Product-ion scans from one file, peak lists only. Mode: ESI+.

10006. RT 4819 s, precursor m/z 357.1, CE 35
268.8/142
279.0/91
282.3/80
283.1/104
285.0/164
287.1/189
295.1/83
301.0/81
312.3/139
314.2/226
315.7/87
329.1/138
330.9/99
333.8/211
338.0/117
339.1/1000
345.5/139
346.6/152
348.1/144
349.0/92
354.2/107
357.0/531

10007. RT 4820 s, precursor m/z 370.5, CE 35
252.0/227
281.8/247
298.3/396
310.2/314
312.9/323
313.8/256
314.9/248
325.2/369
326.0/292
326.9/280
327.6/263
329.9/257
345.8/241
349.7/251
352.1/383
353.2/466
356.2/414
358.2/229
361.6/253
362.6/241
363.9/454
370.1/1000

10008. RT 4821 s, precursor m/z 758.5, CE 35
409.0/448
473.5/623
510.1/220
575.6/473
588.5/882
596.7/275
613.6/401
630.1/210
650.7/275
671.2/214
685.5/734
686.3/309
691.9/210
693.7/240
695.0/317
739.6/401
740.4/506
741.5/263
743.2/306
745.3/319
746.1/472
748.7/1000

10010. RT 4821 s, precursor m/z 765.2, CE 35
260.1/189
268.1/652
286.0/183
315.3/140
352.9/153
381.2/978
388.4/290
399.2/716
475.4/1000
513.2/800
565.4/386
621.9/300
643.5/161
656.9/147
747.3/537
748.5/146
749.6/140
751.4/137
752.5/160
753.3/154
754.0/260
756.0/168

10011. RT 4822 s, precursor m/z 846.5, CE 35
537.7/181
594.9/232
597.1/275
614.1/221
703.9/270
708.0/365
729.8/212
731.5/174
733.7/182
772.0/220
779.6/213
780.6/266
781.8/175
804.4/192
826.1/252
827.6/1000
828.8/370
830.1/263
831.5/506
832.3/272
833.8/389
835.3/246

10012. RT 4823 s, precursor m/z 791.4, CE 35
561.3/95
574.5/122
583.5/154
644.5/121
661.6/135
674.3/70
675.1/65
702.7/83
717.7/246
718.5/191
725.8/80
726.5/131
727.2/128
729.8/94
730.7/68
747.2/97
772.3/106
773.2/843
774.1/105
775.4/120
776.2/1000
782.1/358

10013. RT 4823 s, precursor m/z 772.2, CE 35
527.4/511
654.8/138
680.0/190
696.5/155
701.2/205
703.5/148
705.1/188
706.7/157
712.9/157
727.6/269
730.4/195
752.0/313
753.4/950
754.4/417
755.4/402
756.2/605
756.8/169
758.1/471
758.9/317
759.8/1000
760.9/417
762.7/253

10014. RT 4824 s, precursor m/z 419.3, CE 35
134.8/183
173.0/114
190.9/195
209.1/147
216.1/189
227.1/330
329.9/183
347.3/131
359.0/137
362.2/98
374.4/91
375.2/198
376.3/1000
377.5/346
392.7/198
395.9/120
400.6/232
401.5/588
402.3/185
403.7/94
409.3/140
411.1/99

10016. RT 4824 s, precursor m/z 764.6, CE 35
260.0/212
268.2/376
286.0/288
381.1/950
388.5/309
399.0/721
475.5/934
513.2/1000
565.5/294
679.5/268
691.1/237
699.8/252
719.9/266
744.9/212
746.5/704
747.6/269
748.6/303
749.6/245
750.2/277
752.1/748
753.4/432
755.2/361

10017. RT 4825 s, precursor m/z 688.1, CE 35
345.4/257
375.9/186
460.4/445
573.5/221
597.0/469
599.7/182
621.1/347
623.7/261
626.9/256
628.0/229
630.1/175
630.9/174
644.1/682
645.1/390
667.3/297
669.4/483
670.2/425
671.1/516
671.8/223
673.1/1000
675.9/254
678.9/347

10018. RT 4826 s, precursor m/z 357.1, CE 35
230.0/106
267.0/86
283.0/147
284.1/112
285.0/159
286.9/217
300.7/191
312.3/142
313.0/108
316.1/104
328.9/123
329.9/104
330.9/122
331.8/97
333.9/175
338.5/129
339.2/1000
345.0/162
347.2/171
353.9/105
355.1/107
356.9/819

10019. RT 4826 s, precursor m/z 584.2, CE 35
366.4/234
490.6/194
497.6/226
509.8/632
513.2/201
514.9/483
520.7/292
523.8/340
527.4/280
539.1/267
539.9/612
564.2/615
565.4/284
566.2/416
566.9/1000
568.7/812
570.0/397
570.6/301
571.8/300
573.9/310
574.8/676
584.3/208

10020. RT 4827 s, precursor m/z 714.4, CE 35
347.2/128
383.6/135
426.3/142
453.5/137
454.2/259
567.3/128
589.7/216
601.7/378
627.6/177
647.7/175
651.8/186
671.0/177
694.1/502
695.6/732
696.7/1000
697.6/249
698.7/381
699.7/337
700.4/143
702.4/271
705.1/775
706.1/253

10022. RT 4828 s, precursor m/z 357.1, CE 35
284.9/66
286.0/59
286.9/123
288.7/61
296.7/76
301.0/107
302.2/90
312.9/124
314.0/105
315.0/116
329.0/140
330.9/75
333.8/79
334.8/81
339.0/1000
342.7/124
345.4/81
346.9/68
348.0/99
351.6/76
353.8/59
356.7/882

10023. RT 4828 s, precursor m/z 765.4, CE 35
260.2/167
268.1/599
286.1/181
315.2/127
353.0/117
371.2/98
381.2/967
382.1/104
388.4/266
399.2/725
475.4/1000
476.6/110
513.3/708
565.6/551
622.0/149
643.4/135
657.1/145
747.0/397
747.8/163
749.3/145
754.0/159
755.5/109

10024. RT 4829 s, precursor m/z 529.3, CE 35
331.5/95
355.3/94
398.2/121
399.1/165
411.3/93
413.1/110
414.4/90
448.5/217
461.5/155
462.5/1000
463.5/781
485.1/190
508.3/326
509.0/432
510.4/98
511.3/321
512.3/130
513.3/94
517.1/536
518.0/195
519.8/142
520.7/99

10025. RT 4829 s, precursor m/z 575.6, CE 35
345.3/42
435.6/76
460.4/63
499.4/49
501.0/48
514.9/43
532.4/61
555.2/1000
556.7/58
557.6/276
558.2/727
559.1/92
560.2/68
560.9/67
561.9/49
563.1/154
564.2/56
565.4/48
566.5/93

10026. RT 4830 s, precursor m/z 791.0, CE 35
561.4/120
574.3/114
583.4/144
644.4/180
652.5/75
661.6/140
674.4/73
703.1/66
704.2/96
708.6/81
717.7/272
718.5/142
723.4/75
726.3/104
727.2/94
745.2/72
772.3/117
773.0/621
773.7/311
775.1/139
776.0/1000
782.2/201

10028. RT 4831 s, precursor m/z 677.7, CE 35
376.1/266
534.1/626
545.8/300
567.1/482
583.7/381
590.6/309
592.4/583
596.3/437
597.2/1000
601.2/273
605.4/370
606.3/523
614.1/852
617.0/408
618.9/322
657.4/532
659.4/496
660.2/656
663.7/288
664.9/303
665.5/392
668.0/370

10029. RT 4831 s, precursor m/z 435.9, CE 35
190.9/562
216.0/237
233.1/213
305.0/235
322.6/214
331.7/387
345.9/771
358.2/633
361.8/246
363.0/583
363.9/228
378.3/325
390.9/214
392.1/444
393.0/344
400.2/582
417.5/525
418.3/1000
419.2/331
427.1/528
428.1/249
435.8/570

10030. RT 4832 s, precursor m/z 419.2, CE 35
134.9/193
173.0/90
191.0/79
209.1/157
216.0/68
227.0/273
233.1/65
291.1/83
328.7/70
348.5/112
358.5/120
362.9/70
374.3/123
375.3/79
376.2/1000
377.5/215
400.4/121
401.3/301
402.5/89
409.8/72
410.5/70
418.8/221

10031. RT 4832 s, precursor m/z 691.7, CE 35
376.2/162
471.5/200
536.9/291
572.1/348
575.9/149
578.3/240
602.9/160
617.9/348
621.5/177
624.9/250
628.8/542
632.3/160
648.5/372
673.1/1000
673.9/509
674.7/662
677.9/242
679.0/527
680.2/698
681.1/166
682.1/806
691.6/156

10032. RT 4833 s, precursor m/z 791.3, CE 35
561.3/75
574.3/80
583.5/155
644.5/142
661.6/146
674.4/65
704.4/65
708.8/54
709.6/77
717.7/223
718.6/134
724.7/56
726.8/122
729.9/63
745.0/78
745.7/153
746.8/66
772.4/120
773.3/829
775.0/70
776.2/1000
782.2/204

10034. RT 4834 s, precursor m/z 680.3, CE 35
537.6/246
542.5/462
546.2/305
557.9/269
570.7/708
571.4/310
588.8/289
590.4/364
597.0/628
600.6/1000
602.4/227
603.6/251
604.6/229
605.3/688
606.1/312
607.0/276
609.5/320
610.5/361
613.6/360
618.6/604
662.8/241
667.5/252

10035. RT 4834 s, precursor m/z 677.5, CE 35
465.3/483
537.4/717
542.8/388
554.6/672
566.8/658
587.9/404
596.8/1000
597.5/418
601.3/393
605.2/442
612.7/402
616.8/402
633.3/464
634.3/479
636.4/509
657.1/686
659.1/732
660.2/455
661.5/585
662.4/457
663.1/660
664.6/504

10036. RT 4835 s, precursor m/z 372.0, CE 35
301.0/161
301.9/163
312.4/213
313.9/301
327.7/590
329.0/374
331.1/198
335.8/176
344.8/272
345.8/344
347.7/201
348.7/257
353.2/338
354.2/464
356.4/182
359.5/417
360.6/300
362.2/170
362.9/575
367.9/173
369.1/284
371.9/1000

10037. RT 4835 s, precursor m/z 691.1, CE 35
416.9/132
550.6/130
601.2/173
606.6/250
607.8/172
609.0/195
613.9/139
620.8/231
621.7/135
631.9/129
646.1/160
647.3/248
670.7/521
671.9/200
672.7/641
673.5/144
674.6/198
675.8/642
676.7/139
678.3/277
679.0/1000
681.8/320

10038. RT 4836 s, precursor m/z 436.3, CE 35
191.2/512
323.1/201
331.8/315
333.0/381
346.0/584
346.9/427
358.2/606
362.2/199
363.3/359
364.1/360
365.1/320
376.5/206
391.6/287
392.8/304
400.4/834
410.7/191
418.1/1000
419.2/473
421.2/204
424.2/253
426.9/632
427.6/791

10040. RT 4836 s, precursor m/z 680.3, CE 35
262.2/307
489.3/243
542.0/244
546.3/379
555.2/340
566.3/389
570.8/756
588.3/308
596.1/525
597.2/448
600.4/865
601.5/504
603.4/249
605.3/1000
606.0/283
606.9/492
610.5/301
613.3/474
618.9/371
635.9/513
661.7/265
664.7/304

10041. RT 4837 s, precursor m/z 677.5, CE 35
201.0/157
446.5/155
523.5/159
534.9/154
545.3/198
546.1/170
562.3/219
597.6/340
603.3/536
605.5/157
613.8/162
616.8/164
633.8/501
636.0/199
656.9/155
659.3/1000
660.2/934
661.1/535
662.0/384
662.8/543
665.2/946
668.0/487
